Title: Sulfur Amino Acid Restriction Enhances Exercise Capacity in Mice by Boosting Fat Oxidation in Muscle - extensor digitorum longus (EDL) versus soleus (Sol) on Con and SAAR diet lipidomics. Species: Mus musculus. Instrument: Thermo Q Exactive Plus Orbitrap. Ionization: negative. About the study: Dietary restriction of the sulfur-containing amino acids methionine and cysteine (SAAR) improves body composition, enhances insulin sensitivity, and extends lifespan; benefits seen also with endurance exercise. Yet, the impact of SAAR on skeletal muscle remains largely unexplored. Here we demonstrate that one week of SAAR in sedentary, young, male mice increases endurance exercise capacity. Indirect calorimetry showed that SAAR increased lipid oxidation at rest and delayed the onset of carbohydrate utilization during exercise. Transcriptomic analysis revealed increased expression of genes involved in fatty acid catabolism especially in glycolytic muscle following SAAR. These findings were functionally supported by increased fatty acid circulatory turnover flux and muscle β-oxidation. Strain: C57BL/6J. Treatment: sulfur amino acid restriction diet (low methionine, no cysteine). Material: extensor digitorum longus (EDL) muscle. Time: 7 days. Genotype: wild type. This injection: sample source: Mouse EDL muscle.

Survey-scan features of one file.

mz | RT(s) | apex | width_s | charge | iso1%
952.627 | 904 | 1.8e5 | 11 | 1 | 72
620.524 | 904 | 1.4e5 | 15 | - | -
710.504 | 904 | 1.2e5 | 6 | - | -
782.532 | 906 | 5.9e5 | 10 | 1 | 34
808.279 | 906 | 5.6e5 | 14 | 1 | 32
858.625 | 906 | 4.5e5 | 13 | 1 | 53
703.661 | 906 | 4.3e5 | 14 | 1 | 49
623.490 | 906 | 2.7e5 | 18 | 1 | 39
840.577 | 906 | 1.3e5 | 38 | - | -
697.590 | 906 | 1.2e5 | 22 | - | -
977.630 | 906 | 1.0e5 | 14 | - | -
914.328 | 906 | 8.7e4 | 8 | - | -
835.299 | 907 | 4.4e5 | 13 | 1 | 38
882.623 | 907 | 3.3e5 | 13 | 1 | 56
850.508 | 907 | 1.6e5 | 17 | 1 | 81
870.579 | 907 | 1.4e5 | 8 | - | -
580.396 | 907 | 1.4e5 | 61 | - | -
758.488 | 907 | 1.1e5 | 6 | - | -
877.531 | 907 | 8.5e4 | 6 | - | -
843.658 | 908 | 5.4e5 | 17 | 1 | 47
493.266 | 908 | 2.8e5 | 11 | - | -
852.612 | 908 | 1.5e5 | 10 | - | -
677.335 | 908 | 1.2e5 | 10 | - | -
649.650 | 908 | 1.2e5 | 8 | - | -
828.614 | 908 | 1.2e5 | 15 | - | -
775.644 | 908 | 8.6e4 | 10 | - | -
626.338 | 910 | 7.3e5 | 11 | 1 | 46
699.619 | 910 | 6.2e5 | 28 | - | -
878.627 | 910 | 4.1e5 | 14 | 1 | 49
493.250 | 910 | 3.9e5 | 10 | - | -
832.608 | 910 | 3.0e5 | 11 | - | -
645.346 | 910 | 2.2e5 | 11 | 1 | 43
509.458 | 910 | 2.1e5 | 38 | 1 | 35
562.917 | 910 | 2.1e5 | 10 | - | -
904.582 | 910 | 1.7e5 | 10 | 1 | 64
631.605 | 910 | 1.4e5 | 18 | - | -
629.130 | 910 | 1.2e5 | 7 | - | -
800.563 | 910 | 1.0e5 | 6 | - | -
609.345 | 910 | 9.2e4 | 6 | - | -
849.597 | 911 | 5.3e5 | 11 | 1 | 51
627.132 | 911 | 2.2e5 | 13 | - | -
772.584 | 911 | 1.5e5 | 14 | - | -
617.458 | 911 | 1.3e5 | 8 | - | -
561.453 | 913 | 7.8e5 | 10 | 1 | 36
808.547 | 913 | 5.1e5 | 15 | 1 | 45
683.196 | 913 | 3.9e5 | 11 | 1 | 43
842.569 | 913 | 2.5e5 | 10 | - | -
951.677 | 913 | 1.9e5 | 10 | 1 | 67
696.613 | 913 | 1.9e5 | 8 | - | -
850.558 | 913 | 1.8e5 | 11 | 1 | 57
780.513 | 913 | 1.4e5 | 7 | - | -
789.531 | 913 | 9.9e4 | 28 | - | -
247.170 | 913 | 8.2e4 | 10 | - | -
718.540 | 914 | 8.0e5 | 11 | 1 | 38
886.558 | 914 | 4.4e5 | 14 | 1 | 52
677.646 | 914 | 2.4e5 | 11 | 1 | 42
449.361 | 914 | 1.6e5 | 11 | - | -
753.576 | 914 | 1.4e5 | 29 | - | -
291.160 | 914 | 1.2e5 | 7 | - | -
301.218 | 914 | 1.0e5 | 25 | - | -
227.165 | 914 | 8.2e4 | 25 | - | -
814.641 | 915 | 3.1e5 | 10 | 1 | 59
673.505 | 915 | 1.2e5 | 31 | - | -
866.588 | 915 | 1.2e5 | 59 | - | -
841.579 | 915 | 1.0e5 | 15 | - | -
639.532 | 915 | 1.0e5 | 8 | - | -
620.607 | 915 | 9.8e4 | 10 | - | -
790.598 | 915 | 9.4e4 | 6 | - | -
811.586 | 915 | 8.8e4 | 11 | - | -
367.135 | 915 | 8.4e4 | 6 | - | -
734.569 | 915 | 8.3e4 | 24 | - | -
804.293 | 915 | 8.1e4 | 15 | - | -
315.182 | 915 | 7.9e4 | 11 | - | -
835.502 | 917 | 2.1e5 | 13 | - | -
761.703 | 917 | 1.6e5 | 40 | - | -
880.641 | 917 | 1.0e5 | 21 | - | -
792.716 | 917 | 9.2e4 | 11 | - | -
717.677 | 917 | 8.7e4 | 10 | - | -
996.789 | 917 | 8.6e4 | 11 | - | -
745.609 | 918 | 5.8e5 | 14 | - | -
897.642 | 918 | 4.4e5 | 13 | 1 | 31
729.616 | 918 | 3.9e5 | 18 | 1 | 66
756.556 | 918 | 3.0e5 | 14 | 1 | 47
636.558 | 918 | 3.0e5 | 15 | 1 | 35
814.601 | 918 | 2.6e5 | 13 | - | -
733.708 | 918 | 2.2e5 | 13 | 1 | 50
831.557 | 918 | 1.9e5 | 35 | - | -
605.457 | 918 | 1.6e5 | 21 | 1 | 50
758.954 | 918 | 1.5e5 | 17 | - | -
723.543 | 918 | 1.4e5 | 18 | - | -
813.709 | 918 | 1.2e5 | 11 | - | -
939.848 | 918 | 1.2e5 | 13 | - | -
609.547 | 918 | 1.0e5 | 20 | - | -
667.598 | 918 | 9.9e4 | 20 | - | -
993.790 | 918 | 8.9e4 | 10 | - | -
615.558 | 918 | 8.7e4 | 38 | - | -
780.554 | 920 | 6.8e5 | 13 | 1 | 45
649.505 | 920 | 5.8e5 | 15 | 1 | 49
837.542 | 920 | 5.1e5 | 13 | 1 | 50
831.660 | 920 | 4.5e5 | 14 | 1 | 68
938.551 | 920 | 3.8e5 | 17 | 1 | 62
775.221 | 920 | 3.4e5 | 11 | 1 | 52
725.641 | 920 | 2.1e5 | 11 | - | -
438.440 | 920 | 1.8e5 | 50 | - | -
984.879 | 920 | 1.3e5 | 7 | - | -
956.848 | 920 | 1.2e5 | 8 | - | -
760.284 | 920 | 1.2e5 | 17 | - | -
267.233 | 920 | 1.1e5 | 39 | - | -
874.471 | 920 | 1.0e5 | 10 | - | -
981.770 | 920 | 9.1e4 | 15 | - | -
780.596 | 920 | 8.9e4 | 18 | - | -
803.615 | 920 | 8.7e4 | 11 | - | -
453.395 | 920 | 8.0e4 | 10 | - | -
832.503 | 921 | 5.6e5 | 15 | 1 | 56
634.542 | 921 | 3.4e5 | 8 | 1 | 37
889.702 | 921 | 2.5e5 | 13 | 1 | 64
977.730 | 921 | 2.2e5 | 15 | 1 | 53
882.668 | 921 | 1.6e5 | 13 | 1 | 70
608.453 | 921 | 1.6e5 | 10 | - | -
581.435 | 921 | 1.3e5 | 14 | - | -
393.374 | 921 | 1.3e5 | 24 | - | -
998.767 | 921 | 1.3e5 | 31 | - | -
953.685 | 921 | 1.1e5 | 8 | - | -
281.176 | 921 | 8.0e4 | 26 | - | -
771.521 | 922 | 4.6e5 | 10 | - | -
239.060 | 922 | 1.1e5 | 8 | - | -
679.637 | 924 | 6.7e5 | 13 | 1 | 44
832.548 | 924 | 5.2e5 | 13 | 1 | 45
857.677 | 924 | 4.2e5 | 29 | - | -
223.028 | 924 | 3.4e5 | 13 | - | -
826.557 | 924 | 3.3e5 | 11 | 1 | 54
647.635 | 924 | 2.5e5 | 11 | 1 | 57
791.714 | 924 | 1.6e5 | 20 | - | -
467.410 | 924 | 1.3e5 | 39 | - | -
800.561 | 925 | 8.1e5 | 13 | 1 | 58
683.609 | 925 | 1.2e5 | 7 | - | -
848.595 | 925 | 1.0e5 | 7 | - | -
677.435 | 927 | 3.8e5 | 11 | 1 | 50
763.717 | 927 | 2.0e5 | 11 | - | -
696.486 | 927 | 2.0e5 | 8 | - | -
846.794 | 927 | 1.3e5 | 11 | - | -
643.498 | 927 | 1.2e5 | 10 | - | -
282.281 | 927 | 1.0e5 | 7 | - | -
624.055 | 928 | 7.9e5 | 11 | - | -
848.809 | 928 | 7.7e5 | 11 | 1 | 60
653.528 | 928 | 5.5e5 | 18 | 1 | 55
654.569 | 928 | 4.5e5 | 10 | 1 | 43
650.554 | 928 | 4.5e5 | 10 | 1 | 44
890.729 | 928 | 3.5e5 | 10 | 1 | 62
920.638 | 928 | 3.3e5 | 14 | 1 | 56
904.743 | 928 | 2.3e5 | 15 | 1 | 68
862.696 | 928 | 2.2e5 | 15 | 1 | 58
628.026 | 928 | 2.2e5 | 8 | 1 | 33
747.517 | 928 | 2.1e5 | 10 | 1 | 66
627.024 | 928 | 2.0e5 | 8 | - | -
668.548 | 928 | 1.8e5 | 10 | 1 | 62
600.039 | 928 | 1.8e5 | 11 | - | -
640.552 | 928 | 1.7e5 | 10 | - | -
609.558 | 928 | 1.6e5 | 13 | - | -
954.643 | 928 | 1.5e5 | 13 | - | -
592.530 | 928 | 1.5e5 | 10 | - | -
682.607 | 928 | 1.5e5 | 28 | - | -
600.978 | 928 | 1.4e5 | 13 | - | -
688.555 | 928 | 1.4e5 | 7 | - | -
652.530 | 928 | 1.4e5 | 14 | - | -
668.582 | 928 | 1.3e5 | 10 | - | -
696.579 | 928 | 1.2e5 | 10 | - | -
834.624 | 928 | 1.2e5 | 6 | - | -
694.602 | 928 | 1.1e5 | 8 | - | -
733.498 | 928 | 1.1e5 | 6 | - | -
692.602 | 928 | 1.1e5 | 7 | - | -
649.556 | 928 | 1.0e5 | 7 | - | -
808.504 | 928 | 9.3e4 | 7 | - | -
591.535 | 928 | 8.6e4 | 8 | - | -
529.426 | 929 | 7.4e5 | 8 | 1 | 36
704.552 | 929 | 6.8e5 | 18 | 1 | 43
714.545 | 929 | 5.5e5 | 13 | 1 | 52
876.712 | 929 | 4.1e5 | 10 | 1 | 61
706.561 | 929 | 4.0e5 | 11 | 1 | 44
986.770 | 929 | 3.7e5 | 13 | 1 | 61
599.490 | 929 | 3.6e5 | 11 | - | -
686.571 | 929 | 3.1e5 | 18 | 1 | 59
830.693 | 929 | 3.1e5 | 10 | 1 | 49
876.574 | 929 | 2.3e5 | 14 | 1 | 54
722.526 | 929 | 2.2e5 | 8 | - | -
804.613 | 929 | 2.0e5 | 11 | 1 | 59
858.722 | 929 | 1.7e5 | 8 | - | -
682.564 | 929 | 1.5e5 | 14 | - | -
521.495 | 929 | 1.3e5 | 28 | - | -
658.517 | 929 | 1.2e5 | 8 | - | -
308.296 | 929 | 8.7e4 | 7 | - | -
710.595 | 929 | 8.7e4 | 8 | - | -
725.378 | 929 | 8.5e4 | 7 | - | -
940.565 | 931 | 2.1e5 | 15 | 1 | 47
764.722 | 931 | 1.2e5 | 7 | - | -
946.918 | 931 | 1.2e5 | 6 | - | -
859.680 | 931 | 8.7e4 | 14 | - | -
692.479 | 931 | 8.6e4 | 7 | - | -
932.318 | 932 | 7.6e5 | 11 | 1 | 32
624.078 | 932 | 2.2e5 | 11 | 1 | 51
